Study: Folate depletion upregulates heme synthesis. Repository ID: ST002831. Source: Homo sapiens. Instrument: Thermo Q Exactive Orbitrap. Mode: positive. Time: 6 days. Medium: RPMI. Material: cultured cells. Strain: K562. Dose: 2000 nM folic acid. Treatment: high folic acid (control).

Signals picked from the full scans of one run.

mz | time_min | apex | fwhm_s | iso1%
172.061 | 6.58 | 7.6e5 | 13 | -
259.093 | 6.58 | 7.2e5 | 11 | -
154.050 | 6.58 | 7.1e5 | 13 | -
84.044 | 6.58 | 6.8e5 | 11 | -
170.093 | 6.58 | 6.7e5 | 11 | -
268.103 | 6.58 | 6.4e5 | 11 | -
199.072 | 6.58 | 6.4e5 | 9 | -
261.108 | 6.58 | 6.2e5 | 11 | -
216.051 | 6.58 | 6.2e5 | 11 | -
359.060 | 6.58 | 6.0e5 | 11 | -
386.072 | 6.58 | 6.0e5 | 11 | -
244.093 | 6.58 | 5.9e5 | 22 | -
301.103 | 6.58 | 5.7e5 | 11 | -
226.071 | 6.58 | 5.6e5 | 28 | -
286.104 | 6.58 | 5.4e5 | 15 | -
305.098 | 6.58 | 5.4e5 | 11 | -
191.066 | 6.58 | 5.1e5 | 9 | -
269.077 | 6.58 | 4.9e5 | 11 | -
211.072 | 6.58 | 4.9e5 | 9 | -
212.056 | 6.58 | 4.8e5 | 15 | -
371.193 | 6.58 | 4.7e5 | 9 | -
182.045 | 6.58 | 4.6e5 | 11 | -
418.098 | 6.58 | 4.5e5 | 9 | -
404.119 | 6.58 | 4.5e5 | 9 | -
273.072 | 6.58 | 4.5e5 | 30 | -
252.072 | 6.58 | 4.3e5 | 11 | -
292.066 | 6.58 | 4.1e5 | 11 | -
275.087 | 6.58 | 4.1e5 | 11 | -
288.071 | 6.58 | 4.1e5 | 24 | -
197.056 | 6.58 | 4.0e5 | 9 | -
315.082 | 6.58 | 4.0e5 | 13 | -
354.103 | 6.58 | 4.0e5 | 11 | -
387.103 | 6.58 | 3.9e5 | 11 | -
276.071 | 6.58 | 3.7e5 | 15 | -
178.071 | 6.58 | 3.6e5 | 9 | -
128.034 | 6.58 | 3.6e5 | 39 | -
408.054 | 6.58 | 3.5e5 | 11 | -
246.108 | 6.58 | 3.4e5 | 9 | -
311.099 | 6.58 | 3.3e5 | 9 | -
266.114 | 6.58 | 3.2e5 | 9 | -
272.089 | 6.58 | 3.1e5 | 9 | -
270.061 | 6.58 | 3.0e5 | 13 | -
154.014 | 6.58 | 2.9e5 | 19 | -
327.083 | 6.58 | 2.8e5 | 11 | -
302.087 | 6.58 | 2.7e5 | 11 | -
328.066 | 6.58 | 2.6e5 | 17 | -
138.076 | 6.58 | 2.6e5 | 37 | -
245.077 | 6.58 | 2.6e5 | 28 | -
303.119 | 6.58 | 2.5e5 | 13 | -
266.087 | 6.58 | 2.5e5 | 11 | -
364.088 | 6.58 | 2.5e5 | 9 | -
285.072 | 6.58 | 2.4e5 | 28 | -
292.103 | 6.58 | 2.4e5 | 19 | -
315.119 | 6.58 | 2.4e5 | 9 | -
141.030 | 6.58 | 2.4e5 | 11 | -
320.098 | 6.58 | 2.4e5 | 19 | -
318.082 | 6.58 | 2.4e5 | 13 | -
208.072 | 6.58 | 2.4e5 | 6 | -
144.066 | 6.58 | 2.4e5 | 13 | -
248.077 | 6.58 | 2.3e5 | 24 | -
160.061 | 6.58 | 2.2e5 | 28 | -
343.113 | 6.58 | 2.2e5 | 9 | -
258.109 | 6.58 | 2.1e5 | 19 | -
212.103 | 6.58 | 2.1e5 | 9 | -
324.092 | 6.58 | 2.0e5 | 9 | -
389.120 | 6.58 | 2.0e5 | 9 | -
273.108 | 6.58 | 2.0e5 | 13 | -
360.093 | 6.58 | 1.9e5 | 15 | -
319.114 | 6.58 | 1.9e5 | 9 | -
167.045 | 6.58 | 1.8e5 | 37 | -
147.077 | 6.58 | 1.8e5 | 26 | -
285.108 | 6.58 | 1.8e5 | 11 | -
384.140 | 6.58 | 1.8e5 | 9 | -
100.039 | 6.58 | 1.7e5 | 13 | -
261.072 | 6.58 | 1.7e5 | 11 | -
411.124 | 6.58 | 1.7e5 | 9 | -
337.077 | 6.58 | 1.7e5 | 46 | -
351.082 | 6.58 | 1.7e5 | 9 | -
119.082 | 6.58 | 1.7e5 | 35 | -
348.093 | 6.58 | 1.6e5 | 19 | -
223.071 | 6.58 | 1.5e5 | 9 | -
132.066 | 6.58 | 1.5e5 | 69 | -
390.104 | 6.58 | 1.5e5 | 11 | -
363.103 | 6.58 | 1.4e5 | 13 | -
433.332 | 6.58 | 1.3e5 | 48 | -
343.077 | 6.58 | 1.3e5 | 9 | -
268.092 | 6.58 | 1.2e5 | 9 | -
220.108 | 6.58 | 1.1e5 | 13 | -
164.056 | 6.61 | 1.4e6 | 11 | -
228.051 | 6.61 | 1.1e6 | 11 | -
106.050 | 6.61 | 9.1e5 | 9 | -
184.108 | 6.61 | 8.6e5 | 22 | -
258.061 | 6.61 | 8.2e5 | 19 | -
176.038 | 6.61 | 7.9e5 | 11 | -
394.098 | 6.61 | 7.1e5 | 15 | -
220.082 | 6.61 | 6.8e5 | 39 | -
290.087 | 6.61 | 6.4e5 | 13 | -
358.077 | 6.61 | 5.7e5 | 19 | -
339.103 | 6.61 | 3.7e5 | 15 | -
317.050 | 6.61 | 3.4e5 | 11 | -
